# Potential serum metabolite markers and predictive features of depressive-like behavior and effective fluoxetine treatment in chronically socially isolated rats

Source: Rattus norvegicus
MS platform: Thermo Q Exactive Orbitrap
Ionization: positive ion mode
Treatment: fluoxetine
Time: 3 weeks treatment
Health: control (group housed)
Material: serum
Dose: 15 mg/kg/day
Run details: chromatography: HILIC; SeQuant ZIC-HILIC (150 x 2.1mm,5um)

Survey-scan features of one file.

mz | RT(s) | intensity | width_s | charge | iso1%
87.100 | 733 | 3.6e4 | 96 | - | -
103.955 | 733 | 3.4e4 | 170 | - | -
113.963 | 733 | 2.8e4 | 39 | - | -
896.484 | 736 | 1.1e6 | 16 | 2 | 92
146.081 | 736 | 5.4e5 | 59 | - | -
92.046 | 736 | 1.1e5 | 16 | - | -
144.065 | 736 | 9.7e4 | 242 | - | -
81.047 | 736 | 4.4e4 | 20 | - | -
177.134 | 736 | 3.4e4 | 33 | - | -
137.987 | 736 | 3.3e4 | 29 | - | -
182.985 | 740 | 1.3e6 | 73 | 1 | 5
139.055 | 740 | 1.0e6 | 16 | - | -
249.108 | 740 | 7.1e5 | 13 | - | -
154.990 | 740 | 3.3e5 | 79 | - | -
138.995 | 740 | 2.9e5 | 76 | - | -
234.097 | 740 | 2.3e5 | 23 | - | -
178.008 | 740 | 1.9e5 | 13 | - | -
252.107 | 740 | 1.5e5 | 23 | - | -
180.022 | 740 | 1.3e5 | 49 | - | -
180.989 | 740 | 8.2e4 | 53 | - | -
135.048 | 740 | 6.1e4 | 13 | - | -
157.006 | 740 | 4.7e4 | 26 | - | -
169.977 | 740 | 4.6e4 | 79 | - | -
186.981 | 740 | 4.5e4 | 63 | - | -
195.005 | 740 | 2.5e4 | 16 | - | -
128.082 | 740 | 2.3e4 | 20 | - | -
74.096 | 743 | 1.3e6 | 39 | - | -
144.982 | 743 | 9.3e5 | 46 | 1 | 4
141.113 | 743 | 5.4e5 | 69 | - | -
130.159 | 743 | 4.4e5 | 89 | - | -
199.990 | 743 | 8.8e4 | 13 | - | -
141.958 | 743 | 5.7e4 | 79 | - | -
140.070 | 743 | 5.5e4 | 109 | - | -
83.048 | 743 | 3.4e4 | 56 | - | -
96.057 | 743 | 3.3e4 | 137 | - | -
128.950 | 743 | 3.1e4 | 59 | - | -
121.084 | 743 | 2.6e4 | 59 | - | -
111.044 | 743 | 2.0e4 | 140 | - | -
226.951 | 746 | 1.8e5 | 23 | - | -
331.110 | 746 | 1.2e5 | 36 | - | -
291.118 | 746 | 6.1e4 | 36 | - | -
270.977 | 746 | 5.6e4 | 13 | - | -
362.925 | 746 | 2.8e4 | 13 | - | -
205.097 | 746 | 2.4e4 | 40 | - | -
168.065 | 746 | 2.1e4 | 20 | - | -
164.092 | 750 | 3.3e5 | 13 | - | -
310.112 | 750 | 7.1e4 | 30 | - | -
353.092 | 750 | 4.6e4 | 20 | - | -
100.039 | 750 | 3.9e4 | 229 | - | -
80.037 | 750 | 2.6e4 | 80 | - | -
75.056 | 750 | 2.0e4 | 90 | - | -
88.076 | 753 | 6.9e5 | 16 | - | -
309.128 | 753 | 5.9e5 | 30 | 1 | 13
273.082 | 753 | 4.3e4 | 16 | - | -
142.117 | 753 | 4.0e4 | 216 | - | -
151.061 | 753 | 1.8e4 | 17 | - | -
60.056 | 756 | 5.7e5 | 100 | - | -
402.125 | 756 | 3.4e5 | 17 | 1 | 17
212.100 | 756 | 2.2e5 | 10 | - | -
113.103 | 756 | 1.3e5 | 23 | - | -
860.470 | 756 | 7.9e4 | 17 | 1 | 44
406.132 | 756 | 7.7e4 | 17 | - | -
129.104 | 756 | 4.4e4 | 103 | - | -
170.128 | 756 | 2.3e4 | 70 | - | -
174.081 | 756 | 2.2e4 | 63 | - | -
129.102 | 759 | 1.5e6 | 17 | 1 | 6
227.063 | 759 | 5.1e5 | 13 | - | -
249.045 | 759 | 3.0e5 | 10 | - | -
142.050 | 759 | 2.1e5 | 13 | - | -
302.207 | 759 | 1.9e5 | 39 | 1 | 16
114.104 | 759 | 1.4e5 | 17 | - | -
177.087 | 759 | 1.0e5 | 17 | - | -
156.072 | 759 | 4.4e4 | 39 | - | -
288.191 | 759 | 3.9e4 | 33 | - | -
158.154 | 759 | 3.3e4 | 170 | - | -
189.046 | 759 | 3.2e4 | 96 | - | -
230.113 | 759 | 2.5e4 | 17 | - | -
112.039 | 759 | 2.3e4 | 53 | - | -
138.066 | 759 | 1.9e4 | 33 | - | -
220.066 | 763 | 7.4e5 | 20 | 1 | 9
241.099 | 763 | 4.0e5 | 932 | - | -
176.092 | 763 | 1.4e5 | 10 | - | -
380.255 | 763 | 6.0e4 | 116 | - | -
328.320 | 763 | 5.7e4 | 292 | - | -
236.040 | 763 | 4.8e4 | 13 | - | -
99.055 | 763 | 4.1e4 | 239 | - | -
68.049 | 763 | 3.9e4 | 46 | - | -
298.009 | 763 | 3.0e4 | 13 | - | -
105.074 | 763 | 2.3e4 | 27 | - | -
222.149 | 763 | 1.8e4 | 50 | - | -
74.096 | 766 | 1.4e6 | 26 | - | -
70.065 | 766 | 1.3e6 | 17 | 1 | 4
351.198 | 766 | 1.3e6 | 10 | - | -
214.058 | 766 | 1.2e6 | 13 | - | -
120.065 | 766 | 1.1e6 | 27 | - | -
373.179 | 766 | 9.8e5 | 13 | - | -
177.100 | 766 | 7.3e5 | 13 | - | -
115.086 | 766 | 7.2e5 | 13 | - | -
114.055 | 766 | 6.1e5 | 13 | - | -
83.058 | 766 | 3.6e5 | 43 | - | -
